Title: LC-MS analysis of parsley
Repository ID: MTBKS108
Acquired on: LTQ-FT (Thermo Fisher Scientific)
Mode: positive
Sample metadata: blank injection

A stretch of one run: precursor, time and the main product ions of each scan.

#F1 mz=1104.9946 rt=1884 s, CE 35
strong (>30%): 1086.1599

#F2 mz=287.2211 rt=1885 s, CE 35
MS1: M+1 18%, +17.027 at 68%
strong (>30%): 271.1504 269.0990 259.0283 246.1652 225.0741 199.1299 174.8164 163.0298
medium (5-30%): 285.0369 266.8833 257.9750 256.0808 252.8824 251.1474 231.0893 222.8993 215.1910 209.7517 192.8931 190.0717 189.1557 160.9833 150.9561 147.1540 125.0426 111.0366 109.0216 94.9826

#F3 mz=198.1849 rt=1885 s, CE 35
strong (>30%): 120.9792 114.0599 110.9774 106.8709 100.0153 96.8906 94.9661 92.8944 82.9522 80.9478 68.9903
medium (5-30%): 180.1314 163.1581 156.0955 142.1573 139.0327 134.9364 127.9625 125.0129 123.1152 110.1116 109.0599 85.9665 84.9644 79.0091 72.0662 70.9858 66.9595

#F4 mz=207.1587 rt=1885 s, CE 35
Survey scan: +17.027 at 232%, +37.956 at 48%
strong (>30%): 151.0378 132.9321
medium (5-30%): 189.0354 144.9684 88.9393

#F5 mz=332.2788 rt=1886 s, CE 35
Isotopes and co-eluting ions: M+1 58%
strong (>30%): 313.8990
medium (5-30%): 315.0051 303.7801 296.8801 291.0305 286.9116 283.1216 269.1437 268.3110 255.9961 254.0112 240.1800
weak (<5%): 308.7426 290.3607 260.9681 252.9072 240.9885 140.9790

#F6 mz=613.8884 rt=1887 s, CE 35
strong (>30%): 595.9222 586.3939 578.1822 567.2228 537.9379 533.8113 515.9852
medium (5-30%): 589.0451 583.8967

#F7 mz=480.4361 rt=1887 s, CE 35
strong (>30%): 461.9424 441.9027 438.7184
medium (5-30%): 445.8460 445.0357 444.4134 408.6891 383.0392 382.1442 373.4475 304.2680

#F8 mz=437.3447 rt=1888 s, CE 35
strong (>30%): 392.1172
medium (5-30%): 401.2321 391.2862
weak (<5%): 421.0666 378.1438 278.7294 266.9962

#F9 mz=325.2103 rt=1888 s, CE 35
strong (>30%): 269.1721 268.1459
weak (<5%): 280.1317

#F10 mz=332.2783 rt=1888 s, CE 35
strong (>30%): 315.2110 314.1180 290.7991
medium (5-30%): 328.1494 309.2284 299.0132 297.3404 296.1779 288.2220 287.3611 272.8394 259.9234 255.9021 205.8837 199.1170 184.0408 172.0841 141.8677 106.1260
weak (<5%): 317.8962 316.1366 269.0686 254.9744

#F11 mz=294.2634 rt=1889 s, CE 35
strong (>30%): 249.0011
medium (5-30%): 275.9966
weak (<5%): 252.9847

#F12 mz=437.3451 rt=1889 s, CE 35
strong (>30%): 392.1696
medium (5-30%): 419.0265 391.3307 260.7289
weak (<5%): 149.9796 148.8975

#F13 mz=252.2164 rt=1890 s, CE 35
strong (>30%): 207.1884
medium (5-30%): 234.0597 228.7664 210.8812
weak (<5%): 234.9901 150.9996

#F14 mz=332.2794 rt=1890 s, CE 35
strong (>30%): 315.0839 313.9655 290.9457
medium (5-30%): 322.7640 320.0762 318.0363 308.3693 301.7451 297.1086 290.2145 287.9897 287.1244 277.1048 272.9746 272.3171 269.2666 255.2412 232.1004 229.0795 223.0199 171.1444 169.1574
weak (<5%): 317.0353 291.9180 256.1779 203.1941 141.0169

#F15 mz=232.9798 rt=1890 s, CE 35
strong (>30%): 217.9808 215.1719 209.8078
medium (5-30%): 194.9805 189.0310 186.8475 176.9809 171.0812
weak (<5%): 197.0517 172.1428 135.0340 94.9848

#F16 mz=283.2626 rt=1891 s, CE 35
strong (>30%): 265.2749 247.2693
medium (5-30%): 241.1875 236.9972 213.1966 191.2466 177.2112 165.1594 163.1782 149.0703 136.9780 135.0228 122.9995 120.9885 108.9646 97.0566 95.0089
weak (<5%): 223.0377 183.0847 167.0493 151.0189 106.9796 92.9609 91.1089 80.9882

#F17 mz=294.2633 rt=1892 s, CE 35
strong (>30%): 249.1878
medium (5-30%): 276.0368
weak (<5%): 277.0006 252.8599 172.8645

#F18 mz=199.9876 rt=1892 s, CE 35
strong (>30%): 158.9766
weak (<5%): 182.9361 182.1112

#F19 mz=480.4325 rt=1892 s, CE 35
strong (>30%): 471.9424 463.0329 462.3296 450.8272 417.2241 231.2397
medium (5-30%): 465.0293 443.1623 440.4477 439.8424 434.9595 390.9182 336.7162 297.2602 141.1759

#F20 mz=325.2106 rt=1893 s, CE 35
strong (>30%): 269.1609 268.2202
medium (5-30%): 280.0308
weak (<5%): 283.0512

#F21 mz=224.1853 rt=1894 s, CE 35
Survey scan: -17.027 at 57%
strong (>30%): 207.0150 182.9544
medium (5-30%): 208.0088
weak (<5%): 200.8686 181.9134 178.0281

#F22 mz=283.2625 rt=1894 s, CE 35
strong (>30%): 265.1581 247.1940
medium (5-30%): 267.1442 242.0219 241.2896 169.0804 163.1742 149.0762 135.1574 122.9935 121.0728 109.0708 107.0006 95.0670
weak (<5%): 251.0869 191.2126 181.0891 167.0734 154.8893 151.1865 97.0663 93.0507 80.9837

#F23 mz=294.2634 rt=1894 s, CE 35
strong (>30%): 249.1177
weak (<5%): 252.9374

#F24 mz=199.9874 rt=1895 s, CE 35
strong (>30%): 158.8545

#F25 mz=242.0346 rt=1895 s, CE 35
strong (>30%): 224.1671 223.2414 200.9056
medium (5-30%): 221.2674 205.2127 196.9675 163.0556 136.0630 123.0667 121.1116 109.0349 97.0331
weak (<5%): 206.1295 185.1699 177.0322 159.0287 157.1176 149.1658 81.0034

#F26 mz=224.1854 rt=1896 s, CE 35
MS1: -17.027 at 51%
strong (>30%): 207.0152 182.8717
medium (5-30%): 207.9942 206.0111 200.9257
weak (<5%): 178.0513

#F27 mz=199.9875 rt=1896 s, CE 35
strong (>30%): 158.8042
weak (<5%): 182.1090 111.0145 97.0266

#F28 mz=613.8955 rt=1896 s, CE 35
strong (>30%): 596.1872 594.0570 583.8767 575.9927 551.8766
medium (5-30%): 598.0385 462.0352

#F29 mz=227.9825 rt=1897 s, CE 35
strong (>30%): 186.9510
medium (5-30%): 210.1535 209.2565

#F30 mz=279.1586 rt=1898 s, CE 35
strong (>30%): 204.8033
medium (5-30%): 261.1291 219.1977 166.9598 149.0056
weak (<5%): 237.9701 201.1424

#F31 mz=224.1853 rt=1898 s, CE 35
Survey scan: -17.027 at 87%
strong (>30%): 207.1257 182.8341
medium (5-30%): 208.0379 200.8406

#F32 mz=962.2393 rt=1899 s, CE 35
strong (>30%): 944.7744 844.8201

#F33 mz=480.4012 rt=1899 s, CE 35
strong (>30%): 463.5457 445.1557 439.1086 390.9996 383.3876 309.9541
medium (5-30%): 462.1610 437.1578 435.0300 433.8411 367.0271 318.9480 232.8431 204.8842

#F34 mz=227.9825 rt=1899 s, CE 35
strong (>30%): 186.8923
medium (5-30%): 210.0621
weak (<5%): 209.1814

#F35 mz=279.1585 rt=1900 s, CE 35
strong (>30%): 204.8640 148.9255
medium (5-30%): 261.0727 237.9846
weak (<5%): 167.0749

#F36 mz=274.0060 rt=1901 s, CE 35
strong (>30%): 256.0831 163.0961
medium (5-30%): 259.1328 255.2358 232.9603 229.8239 229.2160 216.2095 214.0572 211.1124 203.2455 199.2403 192.0460 191.1712 190.2421 189.1740 182.0528 177.0587 172.0052 161.0708 148.9660 121.0892 108.9546
weak (<5%): 146.9346

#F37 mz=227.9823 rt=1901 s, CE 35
strong (>30%): 186.9177
medium (5-30%): 210.1424 209.1445
weak (<5%): 190.9908

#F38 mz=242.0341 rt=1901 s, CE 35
strong (>30%): 223.1210 200.9416
medium (5-30%): 224.1127 206.0187 164.9485 135.1159 122.9081 121.0683 108.9679
weak (<5%): 168.1281 158.1440 99.0485 94.9551

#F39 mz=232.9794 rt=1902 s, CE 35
strong (>30%): 191.8727
medium (5-30%): 217.9172 209.8548
weak (<5%): 176.9174

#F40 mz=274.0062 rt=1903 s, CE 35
strong (>30%): 264.8818 256.2971 232.9710 217.0880 215.0914 163.1579 149.1868
medium (5-30%): 257.1753 251.2059 248.0399 245.9287 231.8218 229.0854 228.0532 218.2416 210.9382 191.0957 171.8453 151.9666 150.1157 147.0203 137.0932 135.0331 119.9005 94.0342

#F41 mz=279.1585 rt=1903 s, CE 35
strong (>30%): 204.9440 149.0570
medium (5-30%): 261.0811 204.1559 166.9629
weak (<5%): 243.1920

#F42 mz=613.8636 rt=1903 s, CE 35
strong (>30%): 595.7253 570.7366 567.9885 565.5927 549.0367 538.6269 536.4954
medium (5-30%): 555.7310 269.9633 239.2182

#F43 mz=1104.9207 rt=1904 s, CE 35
strong (>30%): 1059.2242 1048.1567

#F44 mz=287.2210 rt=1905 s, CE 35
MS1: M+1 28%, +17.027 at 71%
strong (>30%): 269.2465 213.1909
medium (5-30%): 270.1274 229.1481 227.1898 224.7996 222.8897 212.0449 203.1394 199.0676 186.9780 174.9575 171.1967 163.0155 161.0844 151.1938 108.9932
weak (<5%): 271.2964 192.8471 189.0902 182.9364 157.1018 96.9435

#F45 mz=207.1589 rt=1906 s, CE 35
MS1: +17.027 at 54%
strong (>30%): 150.9770 145.0527 133.0564
medium (5-30%): 189.0844 88.9174
weak (<5%): 118.9605

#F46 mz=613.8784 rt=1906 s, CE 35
strong (>30%): 596.2170 577.7600 515.7725 473.1420 358.0625 356.3809
medium (5-30%): 374.3474

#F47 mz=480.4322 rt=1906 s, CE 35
strong (>30%): 461.7896 459.8759 456.8962 443.7335 439.0115 437.8476 433.4058 423.2042 377.7449 336.0025 298.0787
medium (5-30%): 323.2691

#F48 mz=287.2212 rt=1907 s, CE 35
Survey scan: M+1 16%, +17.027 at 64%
strong (>30%): 269.2424 174.8327
medium (5-30%): 245.9669 245.1121 242.1418 241.0194 228.9658 227.1405 225.0573 222.9910 217.0490 212.9796 203.0182 202.1990 199.0476 187.0803 176.8958 162.9125 146.9749 124.8990 122.8596 110.9568
weak (<5%): 272.0533 259.0459 193.0764 149.9857 135.0822

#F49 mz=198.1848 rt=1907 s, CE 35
strong (>30%): 121.0753 114.0849 107.0793 100.0890 96.9846 94.8786 82.9674 80.9594 69.0167
medium (5-30%): 180.1906 163.2090 156.9812 156.1016 142.1757 138.1545 135.0587 128.0676 125.0720 124.0135 123.0906 110.9638 109.0535 92.9246 86.0396 78.9712 72.0532 71.0289 67.0316

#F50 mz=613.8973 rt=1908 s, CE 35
strong (>30%): 578.1536 576.9724 567.6216 358.0935 357.1186 317.1634

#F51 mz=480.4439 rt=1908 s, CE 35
strong (>30%): 462.9539 461.9834
medium (5-30%): 463.8677 450.1108 446.1448 424.9991 424.0896 419.9831 392.0327 378.0207 374.1215 367.8640
